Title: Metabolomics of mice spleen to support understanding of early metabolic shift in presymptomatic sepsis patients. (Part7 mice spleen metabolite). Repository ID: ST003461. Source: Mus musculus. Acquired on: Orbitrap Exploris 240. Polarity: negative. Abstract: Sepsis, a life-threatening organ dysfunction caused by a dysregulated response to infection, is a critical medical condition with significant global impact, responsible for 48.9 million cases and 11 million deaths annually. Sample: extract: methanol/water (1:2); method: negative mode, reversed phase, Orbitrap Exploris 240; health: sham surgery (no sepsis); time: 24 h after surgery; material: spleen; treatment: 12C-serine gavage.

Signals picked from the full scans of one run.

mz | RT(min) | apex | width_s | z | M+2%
187.873 | 10.26 | 3.8e4 | 6 | - | -
293.179 | 10.26 | 3.3e4 | 19 | - | -
257.920 | 10.27 | 4.6e4 | 59 | - | -
324.908 | 10.27 | 3.8e4 | 13 | - | -
299.259 | 10.29 | 4.6e4 | 5 | - | -
541.824 | 10.29 | 4.0e4 | 71 | - | -
173.876 | 10.29 | 3.5e4 | 5 | - | -
444.182 | 10.30 | 3.5e4 | 5 | - | -
209.919 | 10.30 | 3.3e4 | 4 | - | -
557.871 | 10.30 | 3.1e4 | 12 | - | -
362.941 | 10.31 | 5.9e4 | 101 | - | -
187.889 | 10.31 | 4.3e4 | 99 | - | -
117.000 | 10.31 | 3.6e4 | 12 | - | -
343.893 | 10.31 | 3.3e4 | 30 | - | -
474.781 | 10.32 | 3.9e4 | 16 | - | -
348.839 | 10.32 | 3.4e4 | 12 | - | -
611.717 | 10.33 | 4.4e4 | 6 | - | -
402.851 | 10.33 | 3.4e4 | 5 | - | -
538.827 | 10.33 | 3.2e4 | 10 | - | -
452.923 | 10.35 | 4.8e4 | 115 | - | -
201.866 | 10.35 | 4.2e4 | 9 | - | -
617.767 | 10.35 | 3.4e4 | 22 | - | -
189.889 | 10.36 | 3.2e4 | 8 | - | -
320.834 | 10.37 | 3.2e4 | 10 | - | -
86.947 | 10.38 | 3.5e4 | 5 | - | -
403.850 | 10.38 | 3.3e4 | 17 | - | -
223.901 | 10.41 | 1.4e5 | 21 | - | -
365.884 | 10.43 | 4.3e4 | 19 | - | -
522.775 | 10.43 | 3.6e4 | 12 | - | -
233.890 | 10.43 | 3.4e4 | 22 | - | -
418.846 | 10.43 | 3.4e4 | 9 | - | -
454.135 | 10.43 | 3.3e4 | 3 | - | -
446.832 | 10.43 | 3.3e4 | 9 | - | -
214.880 | 10.43 | 3.2e4 | 24 | - | -
219.951 | 10.44 | 8.9e4 | 11 | - | -
616.768 | 10.44 | 3.3e4 | 5 | - | -
173.876 | 10.45 | 4.3e4 | 16 | - | -
290.890 | 10.45 | 3.2e4 | 9 | - | -
146.884 | 10.47 | 3.7e4 | 32 | - | -
398.887 | 10.47 | 3.5e4 | 23 | - | -
101.981 | 10.48 | 4.5e4 | 68 | - | -
464.803 | 10.48 | 4.0e4 | 35 | - | -
474.781 | 10.48 | 3.6e4 | 25 | - | -
114.949 | 10.48 | 3.5e4 | 12 | - | -
266.896 | 10.48 | 3.3e4 | 20 | - | -
102.934 | 10.49 | 7.4e4 | 16 | - | -
181.907 | 10.49 | 3.9e4 | 26 | - | -
256.867 | 10.49 | 3.7e4 | 13 | - | -
624.707 | 10.49 | 3.6e4 | 12 | - | -
238.859 | 10.49 | 3.3e4 | 13 | - | -
355.850 | 10.49 | 3.2e4 | 9 | - | -
451.808 | 10.49 | 3.1e4 | 20 | - | -
519.778 | 10.50 | 3.7e4 | 34 | - | -
402.851 | 10.50 | 3.2e4 | 6 | - | -
384.874 | 10.50 | 3.1e4 | 9 | - | -
367.877 | 10.51 | 3.7e4 | 8 | - | -
579.811 | 10.51 | 3.6e4 | 7 | - | -
199.894 | 10.51 | 3.2e4 | 13 | - | -
320.834 | 10.52 | 3.3e4 | 5 | - | -
117.000 | 10.53 | 4.4e4 | 18 | - | -
594.838 | 10.53 | 3.3e4 | 30 | - | -
346.863 | 10.54 | 4.4e4 | 57 | - | -
327.906 | 10.55 | 5.2e4 | 93 | - | -
202.929 | 10.55 | 3.5e4 | 34 | - | -
463.889 | 10.55 | 3.1e4 | 7 | - | -
251.938 | 10.56 | 4.9e4 | 82 | - | -
156.895 | 10.56 | 3.8e4 | 20 | - | -
189.940 | 10.56 | 3.3e4 | 5 | - | -
250.884 | 10.58 | 3.7e4 | 31 | - | -
483.792 | 10.58 | 3.6e4 | 4 | - | -
468.816 | 10.58 | 3.5e4 | 34 | - | -
191.946 | 10.58 | 3.5e4 | 10 | - | -
535.807 | 10.58 | 3.3e4 | 5 | - | -
347.841 | 10.58 | 3.2e4 | 6 | - | -
469.284 | 10.59 | 1.7e5 | 5 | 1 | -
673.743 | 10.60 | 3.8e4 | 69 | - | -
678.797 | 10.60 | 3.8e4 | 11 | - | -
142.929 | 10.60 | 3.6e4 | 21 | - | -
414.851 | 10.60 | 3.4e4 | 30 | - | -
241.914 | 10.61 | 9.5e4 | 3 | - | -
201.867 | 10.61 | 5.3e4 | 8 | - | -
86.947 | 10.61 | 4.8e4 | 8 | - | -
165.894 | 10.61 | 4.7e4 | 31 | - | -
132.923 | 10.61 | 3.9e4 | 14 | - | -
455.787 | 10.61 | 3.5e4 | 15 | - | -
102.934 | 10.62 | 8.2e4 | 16 | - | -
466.795 | 10.62 | 3.4e4 | 5 | - | -
484.834 | 10.63 | 5.3e4 | 52 | - | -
690.749 | 10.63 | 3.3e4 | 12 | - | -
403.849 | 10.63 | 3.2e4 | 9 | - | -
159.887 | 10.64 | 4.0e4 | 44 | - | -
860.676 | 10.64 | 3.2e4 | 3 | - | -
426.104 | 10.65 | 4.2e4 | 20 | - | -
522.777 | 10.65 | 3.9e4 | 14 | - | -
305.870 | 10.65 | 3.7e4 | 60 | - | -
380.922 | 10.66 | 4.8e4 | 303 | - | -
426.829 | 10.66 | 3.7e4 | 9 | - | -
561.865 | 10.66 | 3.4e4 | 18 | - | -
355.849 | 10.66 | 3.4e4 | 7 | - | -
223.901 | 10.67 | 1.5e5 | 37 | - | -
184.890 | 10.67 | 3.8e4 | 72 | - | -
350.858 | 10.67 | 3.6e4 | 27 | - | -
228.897 | 10.67 | 3.5e4 | 30 | - | -
319.890 | 10.67 | 3.3e4 | 13 | - | -
524.775 | 10.69 | 5.4e4 | 19 | - | -
172.894 | 10.69 | 4.3e4 | 37 | - | -
182.902 | 10.69 | 3.7e4 | 65 | - | -
320.834 | 10.69 | 3.2e4 | 4 | - | -
214.880 | 10.70 | 3.7e4 | 6 | - | -
187.098 | 10.70 | 3.3e4 | 5 | - | -
306.908 | 10.70 | 3.2e4 | 22 | - | -
513.311 | 10.71 | 9.4e4 | 5 | - | -
141.936 | 10.71 | 4.3e4 | 36 | - | -
308.864 | 10.71 | 4.2e4 | 20 | - | -
488.778 | 10.71 | 3.2e4 | 9 | - | -
130.984 | 10.71 | 3.2e4 | 34 | - | -
518.831 | 10.72 | 4.2e4 | 43 | - | -
293.179 | 10.72 | 3.2e4 | 10 | - | -
149.004 | 10.74 | 4.4e4 | 160 | - | -
219.951 | 10.75 | 1.1e5 | 19 | - | -
238.858 | 10.75 | 3.3e4 | 4 | - | -
454.135 | 10.75 | 3.2e4 | 12 | - | -
297.925 | 10.76 | 4.8e4 | 23 | - | -
114.949 | 10.76 | 3.3e4 | 4 | - | -
365.884 | 10.77 | 4.8e4 | 26 | - | -
579.810 | 10.77 | 3.7e4 | 5 | - | -
262.858 | 10.77 | 3.6e4 | 5 | - | -
407.879 | 10.77 | 3.5e4 | 18 | - | -
201.867 | 10.77 | 3.2e4 | 5 | - | -
624.707 | 10.78 | 3.9e4 | 16 | - | -
218.952 | 10.78 | 3.7e4 | 28 | - | -
678.796 | 10.78 | 3.6e4 | 20 | - | -
305.861 | 10.80 | 4.9e4 | 89 | - | -
672.780 | 10.80 | 4.6e4 | 157 | - | -
206.855 | 10.80 | 4.2e4 | 88 | - | -
641.778 | 10.80 | 3.7e4 | 12 | - | -
790.696 | 10.80 | 3.5e4 | 24 | - | -
321.211 | 10.81 | 7.3e4 | 5 | - | -
274.960 | 10.81 | 4.5e4 | 151 | - | -
538.827 | 10.81 | 3.4e4 | 4 | - | -
161.884 | 10.81 | 3.4e4 | 7 | - | -
437.814 | 10.81 | 3.2e4 | 3 | - | -
147.935 | 10.82 | 3.4e4 | 42 | - | -
404.954 | 10.82 | 3.2e4 | 16 | - | -
557.337 | 10.83 | 8.6e4 | 4 | - | -
417.849 | 10.83 | 3.8e4 | 18 | - | -
344.864 | 10.83 | 3.7e4 | 16 | - | -
384.874 | 10.83 | 3.3e4 | 7 | - | -
342.854 | 10.83 | 3.2e4 | 7 | - | -
348.839 | 10.83 | 3.2e4 | 15 | - | -
219.951 | 10.84 | 1.1e5 | 3 | - | -
270.971 | 10.84 | 4.4e4 | 60 | - | -
131.944 | 10.84 | 4.2e4 | 22 | - | -
318.872 | 10.84 | 3.3e4 | 6 | - | -
146.884 | 10.85 | 4.1e4 | 64 | - | -
181.907 | 10.85 | 3.6e4 | 34 | - | -
744.783 | 10.86 | 3.7e4 | 9 | - | -
527.808 | 10.86 | 3.5e4 | 5 | - | -
418.846 | 10.87 | 3.4e4 | 26 | - | -
538.801 | 10.87 | 3.4e4 | 47 | - | -
219.951 | 10.88 | 1.0e5 | 3 | - | -
172.894 | 10.88 | 4.2e4 | 57 | - | -
325.907 | 10.88 | 4.2e4 | 26 | - | -
318.798 | 10.88 | 3.8e4 | 14 | - | -
238.859 | 10.88 | 3.8e4 | 6 | - | -
302.874 | 10.89 | 4.1e4 | 62 | - | -
176.949 | 10.89 | 3.9e4 | 39 | - | -
191.932 | 10.90 | 4.8e4 | 32 | - | -
679.704 | 10.90 | 3.4e4 | 7 | - | -
203.074 | 10.90 | 3.4e4 | 15 | - | -
464.164 | 10.92 | 4.4e4 | 18 | - | -
372.901 | 10.92 | 4.1e4 | 16 | - | -
89.941 | 10.92 | 3.9e4 | 64 | - | -
284.878 | 10.92 | 3.5e4 | 18 | - | -
463.890 | 10.92 | 3.5e4 | 10 | - | -
219.951 | 10.93 | 1.2e5 | 6 | - | -
582.881 | 10.93 | 4.1e4 | 31 | - | -
276.896 | 10.93 | 3.7e4 | 20 | - | -
251.915 | 10.93 | 3.6e4 | 43 | - | -
209.919 | 10.94 | 4.8e4 | 16 | - | -
616.768 | 10.94 | 3.5e4 | 6 | - | -
288.937 | 10.95 | 5.3e4 | 28 | - | -
192.890 | 10.95 | 3.6e4 | 5 | - | -
557.871 | 10.95 | 3.3e4 | 11 | - | -
102.934 | 10.96 | 8.2e4 | 13 | - | -
601.364 | 10.96 | 4.5e4 | 3 | - | -
556.720 | 10.96 | 4.1e4 | 3 | - | -
464.803 | 10.97 | 3.6e4 | 50 | - | -
251.938 | 10.98 | 4.8e4 | 40 | - | -
133.904 | 10.98 | 4.1e4 | 108 | - | -
550.800 | 10.98 | 3.6e4 | 41 | - | -
483.792 | 10.98 | 3.3e4 | 6 | - | -
175.962 | 10.99 | 6.0e4 | 30 | - | -
250.884 | 10.99 | 4.1e4 | 51 | - | -
321.872 | 10.99 | 3.5e4 | 9 | - | -
178.961 | 10.99 | 3.2e4 | 7 | - | -
256.921 | 11.00 | 3.2e4 | 11 | - | -
271.874 | 11.01 | 5.1e4 | 53 | - | -
114.949 | 11.01 | 4.9e4 | 11 | - | -
115.957 | 11.01 | 3.8e4 | 5 | - | -
597.790 | 11.01 | 3.4e4 | 7 | - | -
195.855 | 11.01 | 3.3e4 | 5 | - | -
199.887 | 11.02 | 4.5e4 | 74 | - | -
535.807 | 11.02 | 3.4e4 | 10 | - | -
271.228 | 11.04 | 4.4e4 | 8 | - | -
155.897 | 11.04 | 4.4e4 | 108 | - | -
202.929 | 11.04 | 3.1e4 | 7 | - | -
541.824 | 11.05 | 4.2e4 | 30 | - | -
690.749 | 11.05 | 3.3e4 | 11 | - | -
489.826 | 11.06 | 4.7e4 | 109 | - | -
463.890 | 11.06 | 4.2e4 | 4 | - | -
166.994 | 11.06 | 3.8e4 | 17 | - | -
340.203 | 11.07 | 4.2e4 | 35 | - | -
236.920 | 11.07 | 4.0e4 | 16 | - | -
117.000 | 11.07 | 3.8e4 | 5 | - | -
594.838 | 11.07 | 3.7e4 | 28 | - | -
494.816 | 11.08 | 3.4e4 | 7 | - | -
186.934 | 11.09 | 3.9e4 | 21 | - | -
325.907 | 11.09 | 3.8e4 | 3 | - | -
173.876 | 11.09 | 3.6e4 | 13 | - | -
355.849 | 11.09 | 3.3e4 | 13 | - | -
398.887 | 11.09 | 3.3e4 | 61 | - | -
218.868 | 11.09 | 3.2e4 | 14 | - | -
231.871 | 11.10 | 3.2e4 | 7 | - | -
319.890 | 11.10 | 3.1e4 | 14 | - | -
201.867 | 11.11 | 6.0e4 | 11 | - | -
417.848 | 11.11 | 3.8e4 | 5 | - | -
120.908 | 11.11 | 3.5e4 | 4 | - | -
464.164 | 11.11 | 3.5e4 | 9 | - | -
426.103 | 11.11 | 3.1e4 | 28 | - | -
556.720 | 11.12 | 4.1e4 | 4 | - | -
278.890 | 11.12 | 3.8e4 | 32 | - | -
221.842 | 11.12 | 3.6e4 | 9 | - | -
131.944 | 11.12 | 3.5e4 | 14 | - | -
262.858 | 11.12 | 3.3e4 | 16 | - | -
244.884 | 11.13 | 3.8e4 | 11 | - | -
335.881 | 11.13 | 3.4e4 | 8 | - | -
450.842 | 11.13 | 3.2e4 | 13 | - | -
187.889 | 11.15 | 4.7e4 | 119 | - | -
538.826 | 11.15 | 3.4e4 | 5 | - | -
557.871 | 11.15 | 3.3e4 | 16 | - | -
349.903 | 11.16 | 4.4e4 | 16 | - | -
591.761 | 11.16 | 3.5e4 | 5 | - | -
451.808 | 11.16 | 3.4e4 | 27 | - | -
246.908 | 11.16 | 3.4e4 | 16 | - | -
617.767 | 11.16 | 3.3e4 | 22 | - | -
131.951 | 11.17 | 1.1e5 | 162 | - | -
216.870 | 11.17 | 4.3e4 | 83 | - | -
519.778 | 11.17 | 4.1e4 | 63 | - | -
320.834 | 11.17 | 3.4e4 | 12 | - | -
392.894 | 11.17 | 3.4e4 | 11 | - | -
102.934 | 11.18 | 8.9e4 | 32 | - | -
188.888 | 11.18 | 4.7e4 | 201 | - | -
778.711 | 11.18 | 4.3e4 | 29 | - | -
165.894 | 11.18 | 4.3e4 | 17 | - | -
285.853 | 11.18 | 4.2e4 | 109 | - | -
89.941 | 11.18 | 4.0e4 | 11 | - | -
141.936 | 11.18 | 3.8e4 | 23 | - | -
385.163 | 11.18 | 3.8e4 | 17 | - | -
199.851 | 11.18 | 3.7e4 | 7 | - | -
204.974 | 11.18 | 3.6e4 | 6 | - | -
557.813 | 11.19 | 3.5e4 | 13 | - | -
860.678 | 11.20 | 4.6e4 | 7 | - | -
582.881 | 11.20 | 3.8e4 | 28 | - | -
238.858 | 11.20 | 3.3e4 | 15 | - | -
678.797 | 11.21 | 4.0e4 | 5 | - | -
576.863 | 11.22 | 4.8e4 | 82 | - | -
178.904 | 11.22 | 3.9e4 | 24 | - | -
218.952 | 11.22 | 3.8e4 | 24 | - | -
325.907 | 11.22 | 3.6e4 | 9 | - | -
522.777 | 11.22 | 3.5e4 | 16 | - | -
162.934 | 11.22 | 3.5e4 | 13 | - | -
766.539 | 11.22 | 3.3e4 | 5 | - | -
610.810 | 11.23 | 5.1e4 | 106 | - | -
166.994 | 11.23 | 3.4e4 | 22 | - | -
292.883 | 11.24 | 4.6e4 | 5 | - | -
114.949 | 11.24 | 4.0e4 | 16 | - | -
231.871 | 11.26 | 4.1e4 | 3 | - | -
556.719 | 11.26 | 3.5e4 | 10 | - | -
541.824 | 11.26 | 3.2e4 | 9 | - | -
673.742 | 11.28 | 4.1e4 | 22 | - | -
224.909 | 11.28 | 4.1e4 | 9 | - | -
324.908 | 11.28 | 3.3e4 | 12 | - | -
350.858 | 11.28 | 3.2e4 | 14 | - | -
199.894 | 11.28 | 3.2e4 | 4 | - | -
452.923 | 11.29 | 5.1e4 | 32 | - | -
328.891 | 11.29 | 3.5e4 | 9 | - | -
223.901 | 11.30 | 1.3e5 | 21 | - | -
679.704 | 11.30 | 4.2e4 | 14 | - | -
209.919 | 11.32 | 4.2e4 | 10 | - | -
390.873 | 11.32 | 4.1e4 | 22 | - | -
192.890 | 11.32 | 3.3e4 | 3 | - | -
220.945 | 11.33 | 3.6e4 | 5 | - | -
160.893 | 11.34 | 5.2e4 | 167 | - | -
259.872 | 11.34 | 3.2e4 | 11 | - | -
136.892 | 11.34 | 3.2e4 | 4 | - | -
657.749 | 11.35 | 5.6e4 | 40 | - | -
178.904 | 11.35 | 4.1e4 | 14 | - | -
182.902 | 11.35 | 4.1e4 | 24 | - | -
123.911 | 11.35 | 4.0e4 | 7 | - | -
154.974 | 11.35 | 3.2e4 | 16 | - | -
669.750 | 11.36 | 4.3e4 | 20 | - | -
276.896 | 11.36 | 3.6e4 | 18 | - | -
191.946 | 11.36 | 3.4e4 | 14 | - | -
293.179 | 11.36 | 3.2e4 | 14 | - | -
231.871 | 11.38 | 3.9e4 | 13 | - | -
319.890 | 11.38 | 3.5e4 | 27 | - | -
222.841 | 11.38 | 3.1e4 | 7 | - | -
452.923 | 11.39 | 4.6e4 | 12 | - | -
308.863 | 11.39 | 3.6e4 | 8 | - | -
793.691 | 11.39 | 3.4e4 | 9 | - | -
407.879 | 11.39 | 3.4e4 | 12 | - | -
236.879 | 11.39 | 3.1e4 | 9 | - | -
159.008 | 11.39 | 3.1e4 | 5 | - | -
219.951 | 11.40 | 1.4e5 | 45 | - | -
233.890 | 11.40 | 5.2e4 | 51 | - | -
544.819 | 11.40 | 4.9e4 | 76 | - | -
611.718 | 11.40 | 4.0e4 | 17 | - | -
468.816 | 11.40 | 3.7e4 | 15 | - | -
186.934 | 11.40 | 3.4e4 | 12 | - | -
248.922 | 11.40 | 3.3e4 | 38 | - | -
518.831 | 11.41 | 3.6e4 | 18 | - | -
418.846 | 11.41 | 3.1e4 | 4 | - | -
256.868 | 11.42 | 4.4e4 | 12 | - | -
748.725 | 11.42 | 3.5e4 | 9 | - | -
237.959 | 11.42 | 3.3e4 | 5 | - | -
527.808 | 11.43 | 3.7e4 | 11 | - | -
221.842 | 11.43 | 3.4e4 | 17 | - | -
162.934 | 11.44 | 4.6e4 | 21 | - | -
271.874 | 11.46 | 3.8e4 | 17 | - | -
690.750 | 11.46 | 3.6e4 | 27 | - | -
463.890 | 11.46 | 3.5e4 | 12 | - | -
778.712 | 11.46 | 3.5e4 | 5 | - | -
228.897 | 11.46 | 3.4e4 | 6 | - | -
346.864 | 11.47 | 4.9e4 | 65 | - | -
325.907 | 11.47 | 4.0e4 | 23 | - | -
320.834 | 11.47 | 3.5e4 | 9 | - | -
159.887 | 11.49 | 3.7e4 | 9 | - | -
190.924 | 11.49 | 3.2e4 | 8 | - | -
318.798 | 11.50 | 3.4e4 | 34 | - | -
147.942 | 11.50 | 3.4e4 | 6 | - | -
414.851 | 11.51 | 4.9e4 | 33 | - | -
223.951 | 11.51 | 4.5e4 | 201 | - | -
535.807 | 11.51 | 3.2e4 | 8 | - | -
259.872 | 11.52 | 5.5e4 | 12 | - | -
390.873 | 11.52 | 4.7e4 | 61 | - | -
235.827 | 11.52 | 4.3e4 | 7 | - | -
793.690 | 11.52 | 3.6e4 | 35 | - | -
517.779 | 11.52 | 3.5e4 | 17 | - | -
756.743 | 11.52 | 3.5e4 | 7 | - | -
260.902 | 11.52 | 3.4e4 | 8 | - | -
594.838 | 11.53 | 3.4e4 | 18 | - | -
187.873 | 11.53 | 3.2e4 | 7 | - | -
102.934 | 11.54 | 8.9e4 | 5 | - | -
218.868 | 11.54 | 3.2e4 | 11 | - | -
464.803 | 11.55 | 4.0e4 | 26 | - | -
297.925 | 11.55 | 3.7e4 | 33 | - | -
324.908 | 11.55 | 3.4e4 | 10 | - | -
271.228 | 11.56 | 4.1e4 | 5 | - | -
474.781 | 11.56 | 3.6e4 | 12 | - | -
189.940 | 11.56 | 3.2e4 | 8 | - | -
219.950 | 11.57 | 8.7e4 | 5 | - | -
624.707 | 11.57 | 3.3e4 | 21 | - | -
131.944 | 11.57 | 3.2e4 | 20 | - | -
184.890 | 11.58 | 5.0e4 | 47 | - | -
141.936 | 11.58 | 4.1e4 | 12 | - | -
173.876 | 11.58 | 3.6e4 | 24 | - | -
417.848 | 11.58 | 3.5e4 | 7 | - | -
202.929 | 11.58 | 3.3e4 | 40 | - | -
223.901 | 11.59 | 1.3e5 | 11 | - | -
515.823 | 11.59 | 5.5e4 | 16 | - | -
157.863 | 11.59 | 4.1e4 | 23 | - | -
330.899 | 11.59 | 3.8e4 | 75 | - | -
215.862 | 11.59 | 3.2e4 | 76 | - | -
257.920 | 11.61 | 5.1e4 | 36 | - | -
174.952 | 11.61 | 4.8e4 | 82 | - | -
256.867 | 11.61 | 3.7e4 | 9 | - | -
100.953 | 11.61 | 3.6e4 | 22 | - | -
426.829 | 11.62 | 4.2e4 | 50 | - | -
89.941 | 11.62 | 3.9e4 | 28 | - | -
557.871 | 11.62 | 3.8e4 | 7 | - | -
350.858 | 11.62 | 3.6e4 | 16 | - | -
147.942 | 11.62 | 3.5e4 | 6 | - | -
790.695 | 11.62 | 3.4e4 | 9 | - | -
244.884 | 11.62 | 3.3e4 | 9 | - | -
426.103 | 11.62 | 3.3e4 | 7 | - | -
128.871 | 11.62 | 3.2e4 | 5 | - | -
175.962 | 11.63 | 6.3e4 | 23 | - | -
156.895 | 11.63 | 3.7e4 | 55 | - | -
147.935 | 11.63 | 3.6e4 | 19 | - | -
355.849 | 11.63 | 3.5e4 | 5 | - | -
216.870 | 11.64 | 4.8e4 | 33 | - | -
251.915 | 11.64 | 4.2e4 | 99 | - | -
384.874 | 11.64 | 4.1e4 | 8 | - | -
262.858 | 11.64 | 3.8e4 | 22 | - | -
480.811 | 11.65 | 5.5e4 | 218 | - | -
556.720 | 11.65 | 3.6e4 | 9 | - | -
266.896 | 11.65 | 3.4e4 | 18 | - | -
617.768 | 11.65 | 3.1e4 | 13 | - | -
339.233 | 11.66 | 4.0e4 | 5 | - | -
